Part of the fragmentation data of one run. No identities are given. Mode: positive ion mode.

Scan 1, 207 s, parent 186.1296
97.0482=0.36
125.9867=0.22
127.0965=0.27
142.0876=0.28
143.9622=0.28
144.9362=0.29
145.9350=0.34
157.9779=0.22
163.1136=1.00
163.9401=0.32
164.1101=0.18
164.1256=0.16
181.1221=0.35
182.1181=0.26

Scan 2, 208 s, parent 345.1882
140.0640=0.10
163.0712=0.47
177.0891=0.59
207.0991=1.00
208.0953=0.15
235.9745=0.13
239.0802=0.15
239.1269=0.52
253.1447=0.12
263.9737=0.12
269.1325=0.40
283.1528=0.13
315.1587=0.12
321.0710=0.11

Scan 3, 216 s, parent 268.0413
124.0116=0.13
181.1017=0.15
207.1204=0.20
208.0574=0.22
231.1012=0.17
244.9411=0.20
250.1585=0.15
250.2662=0.18
251.1927=0.16
268.0388=1.00

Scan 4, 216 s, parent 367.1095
191.1383=0.08
219.1438=0.10
237.0940=0.11
250.9011=0.07
266.0251=0.08
305.1472=0.06
312.2155=0.07
322.7706=0.09
324.1558=0.03
367.1082=1.00

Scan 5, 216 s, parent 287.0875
121.1057=0.10
162.0907=0.16
167.0168=0.50
169.0245=0.12
190.0938=0.11
207.1079=0.10
226.0511=0.15
239.1147=0.09
244.0615=0.19
246.0578=1.00
247.0599=0.17
262.0787=0.16
265.0673=0.09
285.1667=0.17

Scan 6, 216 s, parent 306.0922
121.0103=0.23
131.1323=0.05
138.9888=0.20
226.0689=0.32
227.1924=0.19
229.1759=0.13
246.0563=1.00
251.1976=0.24
256.8762=0.18
259.0759=0.18
277.9146=0.32

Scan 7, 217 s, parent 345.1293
100.0748=0.41
160.1086=0.19
163.0728=0.22
171.0649=0.10
177.0862=0.19
181.0797=0.10
187.0254=0.12
207.0988=0.56
213.0560=0.10
237.0238=0.15
269.1337=0.14
285.1021=0.15
286.0928=0.23
345.1289=1.00

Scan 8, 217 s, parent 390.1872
125.0657=0.26
177.1142=0.20
207.0998=0.15
239.1227=0.16
283.1536=0.26
286.0974=0.18
290.9078=0.23
297.1638=0.23
301.0045=0.15
340.3105=0.29
345.1311=1.00
347.1321=0.15
354.2354=0.18
355.2211=0.15

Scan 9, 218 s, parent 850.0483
140.0682=0.21
245.9370=0.28
302.9344=0.27
342.9494=0.37
359.9449=0.21
484.3379=0.23
519.0293=0.28
574.2529=0.22
641.1511=0.23
703.7685=0.32
807.9997=1.00
808.0974=0.24
815.8924=0.27
848.2651=0.22

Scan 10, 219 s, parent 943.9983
229.1181=0.25
236.9717=0.26
277.1390=0.20
367.0744=0.20
370.8889=0.21
429.9760=0.15
434.8441=0.21
448.7191=0.16
480.8000=0.17
547.3249=0.19
577.7648=0.16
659.9659=0.18
769.2723=0.17
944.0039=1.00

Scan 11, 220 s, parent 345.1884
112.0799=0.38
140.0766=0.23
140.1434=0.18
163.0714=0.52
177.0851=0.67
193.0881=0.21
207.0948=1.00
239.1060=0.19
269.1376=0.52
270.1367=0.27
282.0725=0.18
283.1554=0.26
284.1606=0.22
310.9414=0.22

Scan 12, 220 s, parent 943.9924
242.9424=0.15
404.7521=0.10
607.9022=0.11
610.6765=0.07
614.7387=0.07
670.4666=0.12
697.2052=0.08
759.9120=0.09
769.7250=0.14
801.6933=0.08
843.2556=0.15
865.0641=0.08
905.5343=0.09
943.9969=1.00

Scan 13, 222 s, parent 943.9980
255.1524=1.00
337.1595=0.66
408.8826=0.56
531.8098=0.39
543.8451=0.65
576.7175=0.31
709.9971=0.31
748.0193=0.77
761.3395=0.47
841.8284=0.36
853.8202=0.32
874.5509=0.45
925.1183=0.51
929.3007=0.61

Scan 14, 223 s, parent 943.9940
358.8029=0.55
391.0751=0.84
391.8611=0.96
391.9275=0.77
592.0778=0.46
595.1464=0.84
608.9359=0.62
627.1021=0.55
780.8455=1.00
799.0362=0.41
801.7198=0.48
828.8057=0.70
915.8676=0.54

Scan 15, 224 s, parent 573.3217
163.0707=0.08
165.0882=0.09
177.0900=0.48
207.0963=0.64
208.0966=0.17
239.1366=0.11
253.1407=0.09
269.1404=0.09
283.1513=0.66
304.9843=0.09
315.1799=1.00
361.0645=0.10
541.2818=0.10
542.2953=0.20

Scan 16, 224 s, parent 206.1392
76.0734=0.19
102.0529=0.38
163.9928=0.08
170.1204=0.22
206.1411=1.00

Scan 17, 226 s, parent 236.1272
89.0572=0.41
95.0870=0.19
105.0649=0.14
133.0643=0.20
135.0428=0.18
145.0128=0.18
163.0748=1.00
179.0666=0.13
197.1039=0.12
203.0693=0.20
212.9702=0.38
236.1269=0.87

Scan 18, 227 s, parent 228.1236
139.0226=0.24
152.1124=0.25
157.0878=0.24
202.1045=0.25
212.1630=0.26
228.1227=1.00

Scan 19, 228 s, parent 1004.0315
83.0189=0.34
281.2186=0.30
307.2508=0.24
399.1873=0.31
429.1264=0.33
432.0323=0.28
571.0518=0.32
684.7831=0.22
707.0015=0.24
740.7319=0.24
943.9822=1.00
944.1844=0.22
945.0129=0.58
966.1907=0.31

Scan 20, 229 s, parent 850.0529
226.0441=0.13
226.0979=0.15
228.1324=0.17
491.9220=0.14
556.8801=0.15
563.9746=0.14
583.9597=0.16
748.2936=0.18
753.4172=0.14
807.9978=1.00
809.0065=0.34
809.0422=0.17
816.7581=0.20
850.0582=0.41

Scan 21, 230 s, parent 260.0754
91.0030=0.10
147.0784=0.08
166.0303=0.22
167.0124=0.26
176.1046=0.11
176.9759=0.11
184.0414=0.13
187.0242=0.10
193.1025=0.11
194.9879=0.08
240.0650=0.27
241.0733=0.07
258.0805=0.75
260.0752=1.00

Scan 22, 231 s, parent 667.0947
142.0253=0.10
269.9357=0.11
270.0010=0.06
278.2180=0.07
316.7847=0.07
331.9539=0.27
332.9393=0.06
392.9875=0.07
560.1339=0.09
622.0298=1.00
623.0278=0.22
623.0771=0.10
626.5402=0.10
646.1400=0.07

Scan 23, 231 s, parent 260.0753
103.0511=0.09
131.0649=0.07
136.0715=0.06
166.0308=0.08
167.0143=0.51
176.1134=0.07
184.0407=0.11
187.0270=0.05
203.0740=0.06
240.0697=0.30
241.0705=0.06
258.0801=0.23
258.1507=0.04
260.0743=1.00

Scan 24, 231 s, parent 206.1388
76.0742=0.19
129.0039=0.06
170.1181=0.22
188.1294=0.23
189.1395=0.17
206.1406=1.00

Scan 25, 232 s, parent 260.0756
96.0930=0.04
104.0660=0.05
120.0816=0.07
146.9620=0.04
166.0324=0.06
167.0154=0.36
168.0184=0.05
184.0396=0.08
184.0772=0.05
192.1008=0.03
205.0343=0.04
240.0726=0.21
258.0798=0.61
260.0756=1.00

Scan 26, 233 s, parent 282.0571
111.0822=0.22
169.0842=0.21
177.0870=0.44
193.9712=0.21
207.0990=1.00
220.0027=0.18
236.1312=0.14
260.0810=0.05
263.1038=0.21
263.1208=0.17

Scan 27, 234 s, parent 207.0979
102.0528=0.06
125.9840=0.07
170.1132=0.05
177.0884=1.00
178.0893=0.07
191.1311=0.06
207.1010=0.18

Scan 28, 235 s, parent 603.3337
177.0887=0.89
207.0982=0.59
212.1486=0.52
225.1269=0.36
239.1169=0.53
283.1494=0.87
315.1754=1.00
413.2112=0.38
436.1517=0.35
477.2422=0.55
500.8675=0.38
538.9523=0.42
539.2778=0.56
572.3150=0.38

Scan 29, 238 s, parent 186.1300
75.0245=0.05
88.9813=0.04
99.0612=0.09
127.0929=0.07
127.1091=0.05
143.9514=0.04
145.0661=0.04
145.1033=0.31
145.9555=0.05
161.9705=0.04
163.1139=1.00
164.1194=0.09
186.1297=0.43

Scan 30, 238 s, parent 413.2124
80.9471=0.08
138.9079=0.06
210.1045=0.20
212.9051=0.08
314.2009=0.13
323.0762=0.13
330.9812=0.11
339.2129=0.11
369.1716=0.08
394.1348=0.13
396.1916=0.07
413.2162=1.00

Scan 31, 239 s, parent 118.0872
118.0860=1.00
118.1225=0.13

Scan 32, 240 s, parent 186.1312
75.0276=0.10
99.9776=0.05
102.9507=0.06
128.0996=0.07
145.1020=0.13
145.9502=0.07
146.1039=0.14
163.1158=1.00
163.9389=0.11
164.1173=0.21
165.1158=0.06
169.0857=0.06
181.1326=0.11
186.1315=0.76

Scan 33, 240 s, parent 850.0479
208.0883=0.26
273.1801=0.29
334.9957=0.19
451.9526=0.20
524.9683=0.26
563.9941=0.24
675.9673=0.19
677.0014=0.19
697.6357=0.21
807.9973=1.00
808.9962=0.47
809.0352=0.25
809.9967=0.19
850.0460=0.67

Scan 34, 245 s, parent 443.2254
84.9593=0.52
117.0896=0.41
139.0088=0.59
195.0259=0.50
195.0873=0.48
221.1162=0.43
233.1730=0.45
240.0938=0.41
266.8032=0.46
291.2125=0.42
350.2259=0.37
367.2715=0.39
382.1969=0.43
425.3071=1.00

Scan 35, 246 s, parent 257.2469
107.0886=0.33
164.0793=0.38
177.0901=0.31
201.1558=0.29
227.7707=0.05
228.1742=0.41
234.9483=0.22
240.1753=0.20
257.2484=1.00

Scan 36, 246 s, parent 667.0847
178.9906=0.12
228.9068=0.10
331.9526=0.08
370.0473=0.14
391.9823=0.10
415.9854=0.08
457.9716=0.11
476.0061=0.09
486.1973=0.09
569.6818=0.09
584.3148=0.09
622.0245=1.00
623.0210=0.20
646.3569=0.10

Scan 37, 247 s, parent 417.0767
80.0530=0.14
127.0756=0.09
151.0732=0.10
187.0211=0.10
191.0705=0.10
231.0551=0.09
274.8782=0.09
286.0316=0.18
325.8953=0.11
355.3354=0.11
364.0060=0.09
380.8968=0.13
395.9813=0.15
417.0724=1.00

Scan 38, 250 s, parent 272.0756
104.0768=0.08
107.0498=0.09
120.0527=0.06
166.0281=0.07
167.0123=0.11
188.1028=0.20
189.1116=0.14
210.0652=0.13
221.0759=0.06
237.2212=0.06
252.0717=0.39
255.0939=0.06
270.0768=0.15
272.0746=1.00

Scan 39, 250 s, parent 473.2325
206.9541=0.14
228.1202=0.14
268.0790=0.16
271.0831=0.16
322.8203=0.13
324.1179=0.14
326.8988=0.14
378.4319=0.21
391.6875=0.15
411.2281=0.14
413.9168=0.26
443.2337=0.32
445.2328=0.14
473.2343=1.00

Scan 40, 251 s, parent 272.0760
105.0677=0.50
120.0754=0.52
166.0293=0.31
167.0152=0.31
168.0267=0.42
173.0098=0.33
182.9898=0.66
184.0397=1.00
188.1044=0.28
195.0946=0.39
230.1768=0.40
252.0652=0.33
254.0880=0.40
256.2370=0.29

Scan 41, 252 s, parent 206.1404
111.1170=0.08
111.1242=0.09
121.1041=0.08
138.1264=0.21
165.0903=0.07
165.1143=0.11
165.1441=0.18
177.0882=0.07
183.1519=0.05
184.9808=0.07
206.1406=1.00

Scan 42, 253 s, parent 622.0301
289.9393=0.04
290.9174=0.04
291.9407=0.04
393.9758=0.04
397.0396=0.03
412.9666=0.03
434.9731=0.03
455.9880=0.05
476.0079=0.07
477.9862=0.04
483.1064=0.03
498.9662=0.03
539.9951=0.04
622.0283=1.00

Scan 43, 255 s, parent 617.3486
165.0899=0.47
177.0896=0.39
195.0986=0.53
207.0972=0.48
253.1388=0.26
269.1426=0.08
271.1506=0.50
283.1511=0.55
284.1516=0.15
285.1685=0.18
315.1743=0.17
359.2030=0.27
585.3231=1.00
586.3165=0.25

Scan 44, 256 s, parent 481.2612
177.0620=0.19
177.0857=0.64
207.0969=0.79
243.1637=0.19
283.1495=0.41
343.1716=0.26
343.2278=0.13
351.3225=0.15
359.2008=1.00
360.2066=0.22
361.1794=0.26
377.2104=0.23
389.2051=0.34
390.2165=0.13

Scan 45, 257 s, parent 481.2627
177.0915=0.30
207.0916=0.30
208.0989=0.26
253.1377=0.16
283.1499=0.50
344.2093=0.15
345.1716=0.18
359.2060=1.00
360.1976=0.18
362.0021=0.18
395.8842=0.20
419.2243=0.19
447.2382=0.15
465.3755=0.17

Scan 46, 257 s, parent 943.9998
305.1406=0.23
323.0335=0.15
419.7938=0.16
465.2089=0.12
478.1565=0.15
536.0580=0.11
550.8129=0.13
574.8577=0.11
575.1948=0.12
722.9416=0.11
751.1979=0.12
862.4391=0.15
902.5866=0.14
944.0042=1.00

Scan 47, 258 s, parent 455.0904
195.0416=0.11
269.0618=0.06
280.1082=0.06
313.1859=0.10
341.2385=0.08
364.2474=0.07
370.8922=0.07
386.9032=0.07
390.0206=0.11
394.0323=0.07
397.0188=0.09
435.2250=0.08
453.1310=0.08
455.0886=1.00

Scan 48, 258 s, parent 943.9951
156.0647=0.15
410.7560=0.15
420.8828=0.06
433.8799=0.07
469.9071=0.08
553.0370=0.05
615.7071=0.16
664.7054=0.08
726.8857=0.06
776.8544=0.06
795.6537=0.10
796.8641=0.09
820.8016=0.09
944.0010=1.00

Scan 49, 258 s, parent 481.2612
183.0598=0.18
207.0979=0.93
284.1585=0.33
297.0840=0.23
301.1651=0.27
313.1736=0.22
329.1902=0.30
359.2024=1.00
360.2014=0.65
377.2253=0.44
383.2704=0.19
389.2192=0.26
408.5027=0.23
421.2379=0.24

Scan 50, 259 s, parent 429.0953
131.0622=0.03
139.0217=0.03
141.0155=0.02
167.0164=0.22
182.0258=0.04
184.0416=0.03
226.0600=0.02
243.0789=0.02
244.0645=0.03
350.0484=0.02
367.0767=0.10
368.0848=0.02
409.1072=0.03
429.0954=1.00

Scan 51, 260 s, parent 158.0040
74.9338=0.24
97.0066=0.24
102.0911=0.68
106.9919=0.51
116.9744=0.27
125.0063=0.30
126.0257=0.04
141.0887=0.11
145.0084=0.16
158.0043=1.00

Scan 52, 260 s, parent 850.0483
173.9859=0.12
215.7871=0.12
225.0951=0.17
333.8809=0.16
584.9946=0.11
592.0369=0.11
673.8162=0.12
675.9741=0.44
695.9868=0.11
710.8917=0.12
774.9326=0.13
808.0016=1.00
809.0085=0.25
850.0454=0.49

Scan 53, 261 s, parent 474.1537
111.0772=0.17
184.0085=0.32
211.0944=0.26
287.0058=0.29
326.2264=0.27
346.9559=0.35
363.1963=0.22
395.2150=0.25
429.0252=0.21
429.0919=1.00
430.0993=0.34
431.0800=0.19
435.1271=0.35
445.0797=0.19

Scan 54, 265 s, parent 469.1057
103.0570=0.07
163.0676=0.04
199.1494=0.05
326.0681=0.04
350.1375=0.05
357.1765=0.05
388.1244=0.04
395.9737=0.04
408.1945=0.05
422.2039=0.05
452.1336=0.05
457.0549=0.05
461.7403=0.04
469.1057=1.00

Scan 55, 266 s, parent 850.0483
163.9951=0.12
226.0684=0.15
236.9605=0.13
258.8573=0.12
308.9632=0.17
523.9551=0.16
563.9764=0.12
585.4262=0.17
655.9401=0.12
730.5821=0.14
807.9063=0.12
808.0021=1.00
808.9955=0.19
850.0425=0.56

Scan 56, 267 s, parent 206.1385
146.9940=0.19
170.1196=0.09
188.1422=0.14
206.1412=1.00

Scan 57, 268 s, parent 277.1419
82.9470=1.00
165.0867=0.90
168.9576=0.93
196.1011=0.69
234.9389=0.53
234.9971=0.65

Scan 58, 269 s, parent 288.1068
103.0553=0.04
131.0894=0.02
155.0148=0.02
158.9022=0.02
167.0177=0.11
184.0443=0.10
185.0629=0.02
204.9894=0.02
220.1377=0.05
267.1213=0.02
268.0957=0.18
269.1054=0.02
286.1128=0.09
288.1055=1.00

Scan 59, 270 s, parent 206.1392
102.0573=0.12
152.1070=0.08
167.0179=0.08
187.1196=0.11
188.1377=0.12
189.0912=0.09
201.0034=0.07
206.1408=1.00

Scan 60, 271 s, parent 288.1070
104.0614=0.02
136.0752=0.03
148.0756=0.02
167.0167=0.16
168.0154=0.04
184.0421=0.09
187.0221=0.03
187.1121=0.04
204.1398=0.06
220.1367=0.02
268.1009=0.12
269.1019=0.02
286.1075=0.09
288.1069=1.00

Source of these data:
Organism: Homo sapiens
Instrument: maXis
Preparation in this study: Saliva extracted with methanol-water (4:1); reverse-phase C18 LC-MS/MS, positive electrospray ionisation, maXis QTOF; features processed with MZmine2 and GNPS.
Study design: Saliva from children with severe dental caries and caries-free children was profiled by untargeted LC-MS/MS to check whether small-molecule profiles differ with oral health status. The results were compared with biosynthetic gene clusters predicted from oral metagenomes.
Extract: methanol-water (4:1)
Material: saliva
Dentition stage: Primary
Method: C18 reverse phase, ESI positive, maXis
Clinical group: healthy, caries free
Study: Children Saliva
Keywords: Saliva Childhood Caries Health
